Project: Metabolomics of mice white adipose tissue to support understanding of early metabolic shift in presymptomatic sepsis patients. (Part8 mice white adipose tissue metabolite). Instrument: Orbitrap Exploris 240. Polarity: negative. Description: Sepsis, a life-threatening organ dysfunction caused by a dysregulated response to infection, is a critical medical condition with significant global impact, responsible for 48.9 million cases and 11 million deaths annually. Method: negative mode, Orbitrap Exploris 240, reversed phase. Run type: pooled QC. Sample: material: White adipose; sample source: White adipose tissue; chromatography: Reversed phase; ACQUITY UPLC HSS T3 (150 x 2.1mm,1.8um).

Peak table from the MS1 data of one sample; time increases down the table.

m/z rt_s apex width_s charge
159.854 70 9.0e4 3 -
129.867 71 1.6e5 5 -
273.824 71 1.3e5 3 -
235.850 71 1.1e5 3 -
271.827 71 1.0e5 3 -
213.873 71 9.5e4 3 -
237.847 71 8.5e4 3 -
275.823 71 6.2e4 2 -
253.827 71 4.7e4 3 -
127.051 71 1.8e5 3 -
219.863 71 1.2e5 3 -
222.830 71 1.2e5 2 -
123.878 71 8.7e4 3 -
224.827 71 8.5e4 4 -
269.927 71 8.2e4 2 -
256.822 71 6.3e4 3 -
244.913 72 2.0e5 3 -
191.855 72 2.0e5 3 -
270.935 72 1.4e5 3 -
74.025 72 1.2e5 3 -
272.932 72 1.0e5 3 -
207.947 72 9.0e4 3 -
185.866 72 8.6e4 2 -
244.987 72 7.8e4 3 -
138.860 72 5.5e4 3 -
162.830 72 5.5e4 5 -
159.879 72 5.1e4 3 -
248.922 72 4.8e4 3 -
234.958 72 4.1e4 4 -
275.054 73 1.2e5 3 -
131.083 73 1.1e5 3 -
292.072 73 9.3e4 3 -
243.924 73 8.4e4 3 -
299.919 73 7.7e4 3 -
219.062 73 7.5e4 3 -
221.903 73 5.7e4 5 -
162.849 73 5.5e4 5 -
341.835 73 5.0e4 3 -
354.074 73 4.6e4 3 -
277.051 73 3.3e4 4 -
229.937 73 1.9e5 3 -
403.149 73 1.8e5 3 -
157.931 73 1.8e5 3 -
143.952 73 1.7e5 3 -
165.040 73 1.7e5 3 -
185.947 73 1.6e5 3 -
237.939 73 1.6e5 3 -
233.930 73 1.3e5 3 -
175.942 73 1.3e5 3 -
293.049 73 1.3e5 5 -
102.056 73 1.3e5 3 -
124.991 73 1.1e5 3 -
186.934 73 9.3e4 3 -
240.974 73 9.2e4 2 -
286.974 73 8.9e4 2 -
141.936 73 8.8e4 3 -
152.996 73 8.0e4 3 -
272.908 73 7.1e4 3 -
142.944 73 6.1e4 3 -
306.887 73 5.5e4 3 -
113.024 73 5.1e4 3 -
101.024 73 4.5e4 7 -
402.026 73 4.4e4 3 -
401.018 73 3.2e4 3 -
339.838 74 1.3e5 7 -
300.039 74 1.3e5 3 -
300.049 74 1.1e5 4 -
245.971 74 1.1e5 4 -
270.911 74 1.0e5 3 -
71.014 74 5.8e4 3 -
161.046 74 5.1e4 9 -
205.053 74 5.1e4 3 -
347.018 74 4.6e4 3 -
229.882 74 4.3e4 3 -
174.829 74 3.9e4 5 -
217.931 74 3.3e4 5 -
306.969 75 1.8e5 3 -
343.891 75 1.2e5 5 -
262.769 75 1.1e5 3 -
260.772 75 1.0e5 3 -
168.836 75 9.2e4 6 -
264.767 75 7.5e4 3 -
119.035 75 6.3e4 4 -
263.852 75 4.5e4 3 -
253.050 75 3.4e4 3 -
185.845 75 1.8e5 7 -
185.875 75 9.2e4 5 1
307.915 75 9.2e4 4 -
249.808 75 9.1e4 5 -
250.782 75 7.7e4 4 -
301.926 75 7.4e4 3 -
221.852 75 6.5e4 4 -
223.849 75 5.6e4 5 -
297.775 75 5.5e4 3 -
262.806 75 4.5e4 3 -
232.094 75 3.9e4 4 -
299.773 75 3.8e4 2 -
267.944 76 1.8e5 5 -
246.874 76 1.4e5 3 -
157.845 76 1.2e5 2 -
139.985 76 7.4e4 3 -
159.842 76 6.8e4 2 -
120.012 76 6.4e4 2 -
313.950 76 6.2e4 6 -
269.941 76 4.8e4 5 -
209.908 76 4.6e4 3 -
275.926 76 4.6e4 3 -
194.103 77 1.9e5 3 -
225.099 77 8.9e4 3 -
203.067 77 7.3e4 3 -
130.875 77 6.2e4 5 -
174.865 77 4.7e4 5 -
168.876 77 3.9e4 5 -
277.973 77 3.5e4 5 -
124.886 77 3.4e4 5 -
323.059 77 3.3e4 2 -
176.979 77 3.2e4 6 -
180.973 77 1.9e5 5 -
134.988 77 1.2e5 18 -
308.099 77 1.0e5 3 -
138.907 77 8.1e4 6 -
179.981 77 4.8e4 18 -
152.979 77 3.8e4 3 -
162.077 77 3.7e4 3 -
129.867 78 1.2e5 7 -
213.873 78 6.9e4 8 -
131.083 78 5.3e4 3 -
233.078 78 3.7e4 6 -
333.932 78 3.5e4 6 -
165.844 79 1.6e5 7 -
187.873 79 1.4e5 8 -
219.863 79 1.3e5 7 -
239.115 79 1.1e5 3 -
189.870 79 9.4e4 8 -
179.842 79 9.1e4 6 -
203.844 79 7.8e4 6 -
177.845 79 7.1e4 8 -
123.878 79 6.7e4 8 -
143.884 79 5.4e4 7 -
211.831 79 5.3e4 6 -
326.830 79 5.2e4 5 -
174.088 79 4.7e4 3 -
275.824 79 3.8e4 6 -
145.881 79 3.3e4 7 -
316.801 79 3.2e4 6 -
237.934 79 1.8e5 3 -
238.858 79 9.6e4 8 -
277.904 79 8.2e4 3 -
265.851 79 7.8e4 8 -
240.855 79 7.0e4 9 -
239.931 79 6.2e4 4 -
228.846 79 5.3e4 5 -
308.971 80 7.5e4 4 -
271.915 80 7.3e4 3 -
247.962 80 6.1e4 3 -
267.848 80 5.5e4 5 -
149.046 80 3.3e4 7 -
380.924 81 1.7e5 3 -
347.995 81 1.7e5 3 -
346.944 81 1.6e5 3 -
382.921 81 1.6e5 3 -
259.816 81 1.3e5 4 -
283.939 81 1.2e5 4 -
354.976 81 1.2e5 3 -
220.083 81 1.1e5 5 -
313.881 81 1.1e5 3 1
274.918 81 9.8e4 3 -
406.112 81 8.8e4 3 -
266.088 81 8.5e4 5 -
365.005 81 8.0e4 3 -
307.892 81 6.7e4 3 -
119.035 81 6.2e4 5 -
254.986 81 5.4e4 3 -
369.898 81 5.2e4 2 -
223.840 81 4.9e4 5 -
384.918 81 4.7e4 3 -
423.963 81 3.7e4 2 -
170.833 81 1.8e5 14 1
168.836 81 1.2e5 13 -
110.985 81 1.2e5 4 -
284.947 81 8.7e4 3 -
110.976 82 1.2e5 3 -
152.002 82 1.0e5 3 -
213.910 82 8.5e4 3 -
174.829 82 4.7e4 14 -
155.884 82 3.8e4 3 -
181.925 83 1.7e5 4 -
225.934 83 1.6e5 3 -
235.963 83 8.6e4 3 -
335.888 83 6.0e4 3 -
227.931 83 4.8e4 3 -
341.835 83 4.5e4 8 1
118.993 83 4.1e4 5 -
177.933 83 3.3e4 3 -
138.907 83 9.8e4 5 -
161.004 83 8.7e4 3 -
207.009 83 8.0e4 3 -
315.085 83 6.0e4 3 -
210.950 83 4.9e4 13 -
207.976 83 4.8e4 39 -
246.955 83 4.4e4 3 -
166.029 83 4.3e4 3 -
124.886 83 3.9e4 4 -
264.925 83 3.8e4 3 -
228.960 83 3.6e4 12 -
360.082 83 3.5e4 3 -
180.900 84 1.9e5 8 -
146.082 84 1.3e5 3 -
256.955 84 1.2e5 12 -
92.920 84 6.8e4 4 -
182.897 84 5.6e4 12 -
138.860 84 5.2e4 14 -
261.073 85 4.5e4 3 -
153.900 85 4.1e4 12 -
98.907 85 4.0e4 12 -
197.890 85 4.9e4 12 -
75.009 85 4.5e4 8 -
210.885 85 4.1e4 11 -
221.860 85 4.0e4 3 -
255.935 85 3.5e4 3 -
255.840 86 1.3e5 3 -
199.805 86 1.3e5 8 -
254.976 86 1.3e5 3 -
253.843 86 1.2e5 3 -
237.924 86 9.7e4 3 -
343.995 86 8.9e4 10 1
263.872 86 7.2e4 3 -
334.838 86 5.5e4 12 -
233.078 86 5.0e4 3 -
265.869 86 4.8e4 3 -
273.901 86 4.4e4 3 -
257.837 86 4.3e4 3 -
213.889 86 4.2e4 3 -
208.970 86 4.0e4 3 -
183.905 86 3.8e4 3 -
226.981 86 3.6e4 3 -
232.764 86 3.4e4 8 -
277.877 86 3.1e4 5 -
259.816 87 6.6e4 8 -
287.052 87 5.3e4 3 -
179.842 87 3.8e4 10 -
341.109 87 6.3e4 5 -
387.115 87 5.3e4 4 -
465.974 87 4.7e4 4 -
467.971 87 3.2e4 4 -
283.078 88 1.7e5 5 -
160.062 88 1.5e5 3 -
220.083 88 1.5e5 3 -
380.924 88 1.2e5 3 -
259.986 88 1.2e5 3 -
382.921 88 1.1e5 3 1
119.035 88 9.9e4 3 -
266.088 88 9.6e4 3 -
239.930 88 4.7e4 5 -
159.077 88 4.6e4 3 -
101.024 88 4.4e4 4 -
377.086 88 4.2e4 3 -
319.000 89 1.5e5 3 1
365.005 89 1.2e5 3 -
310.968 89 6.5e4 3 -
249.957 89 6.5e4 3 -
267.994 89 5.7e4 3 -
348.941 89 3.4e4 3 -
336.052 89 3.3e4 3 -
275.880 89 4.0e4 16 -
273.910 90 1.5e5 3 -
237.934 90 1.1e5 3 -
247.962 90 4.7e4 3 -
212.882 90 3.8e4 10 -
129.867 91 1.1e5 8 -
199.899 91 9.8e4 10 -
565.048 91 9.7e4 5 1
123.878 91 6.2e4 8 -
145.881 91 3.5e4 8 -
349.908 91 3.5e4 4 -
141.913 91 3.4e4 10 -
169.907 91 3.3e4 8 -
229.874 92 2.0e5 16 -
238.875 92 1.6e5 3 -
228.846 92 1.4e5 3 -
187.873 92 1.4e5 8 -
129.936 92 1.1e5 5 -
178.880 92 1.1e5 3 -
148.879 92 1.0e5 3 -
189.870 92 1.0e5 8 -
159.869 92 9.9e4 18 -
123.902 92 9.7e4 10 -
153.913 92 9.1e4 8 -
100.934 92 8.7e4 4 -
165.844 92 8.5e4 8 -
248.904 92 8.4e4 3 -
230.843 92 8.1e4 3 -
213.873 92 7.6e4 8 -
223.902 92 7.5e4 8 -
231.871 92 7.2e4 16 -
210.879 92 6.9e4 2 -
218.817 92 6.7e4 4 -
220.909 92 6.1e4 3 -
133.907 92 6.1e4 10 -
220.814 92 6.0e4 2 -
143.884 92 5.8e4 8 -
240.872 92 5.5e4 3 -
347.911 92 5.4e4 8 -
158.908 92 4.1e4 5 -
91.912 92 4.0e4 10 -
180.879 92 3.9e4 5 -
150.876 92 3.9e4 2 -
293.885 92 3.9e4 4 -
200.851 92 3.8e4 3 -
287.926 92 2.0e5 2 -
297.955 92 1.4e5 3 -
307.984 92 1.2e5 4 -
445.053 92 1.0e5 3 -
289.923 92 1.0e5 4 -
257.914 92 7.4e4 10 -
302.055 92 7.0e4 3 -
193.877 92 6.5e4 4 -
222.098 92 5.9e4 3 -
149.887 92 5.7e4 4 -
285.909 92 3.2e4 11 -
170.941 93 1.7e5 33 -
233.930 93 1.6e5 5 -
154.947 93 9.1e4 49 -
162.893 93 8.2e4 31 -
274.985 93 8.0e4 3 -
229.987 93 7.2e4 3 -
160.893 93 6.6e4 7 -
196.941 93 6.3e4 46 -
143.952 93 5.3e4 3 -
175.942 93 5.2e4 3 -
200.933 93 4.5e4 29 -
159.894 93 4.1e4 9 -
85.947 93 3.8e4 4 -
158.893 93 3.4e4 3 -
71.014 94 1.9e5 3 -
335.942 94 1.7e5 5 -
247.094 94 1.4e5 2 -
189.088 94 8.8e4 3 -
210.983 94 7.5e4 3 -
219.015 94 6.9e4 3 -
237.025 94 6.2e4 3 -
297.874 94 6.0e4 4 -
250.003 94 5.1e4 3 -
185.947 94 5.0e4 3 -
145.014 94 3.4e4 3 -
471.935 94 1.6e5 2 -
435.958 94 1.4e5 3 -
85.030 94 1.2e5 3 -
236.005 94 1.1e5 3 -
162.983 94 9.6e4 12 -
306.989 94 8.6e4 3 -
355.009 94 7.9e4 3 -
319.878 94 7.3e4 4 -
102.934 94 6.9e4 37 -
453.925 94 6.6e4 2 -
272.934 94 5.5e4 3 -
338.891 94 5.3e4 4 -
417.948 94 5.1e4 2 -
83.014 94 4.9e4 3 -
473.932 94 4.4e4 2 -
188.913 94 4.2e4 3 -
262.905 94 3.9e4 4 -
331.948 94 3.8e4 3 -
278.994 94 3.3e4 3 -
299.871 94 3.2e4 3 -
418.864 94 3.2e4 3 -
281.905 95 7.2e4 5 -
351.861 95 6.7e4 4 -
435.867 95 5.9e4 4 -
353.858 95 5.7e4 6 -
178.884 95 4.3e4 5 -
313.889 95 3.7e4 6 -
214.861 95 3.4e4 4 -
290.088 95 3.2e4 3 -
189.858 96 6.5e4 7 -
115.004 96 5.4e4 4 -
221.902 96 3.8e4 4 -
187.861 97 9.6e4 6 -
125.018 97 8.5e4 3 -
228.081 97 5.1e4 3 -
240.855 97 4.3e4 4 -
228.960 97 3.8e4 7 -
221.842 98 1.6e5 30 -
255.822 98 1.3e5 13 -
275.088 98 9.4e4 3 -
606.075 98 5.4e4 6 1
197.808 98 1.7e5 13 -
195.811 98 1.3e5 14 -
257.819 98 1.1e5 14 -
199.805 98 7.1e4 12 -
259.816 98 5.6e4 7 -
119.907 98 4.7e4 7 -
215.905 98 3.8e4 12 -
329.900 98 3.2e4 15 -
116.929 101 1.7e5 47 -
265.890 101 5.3e4 13 -
283.856 101 5.2e4 12 -
171.879 101 3.6e4 27 -
123.878 102 8.0e4 28 -
203.844 102 3.4e4 13 -
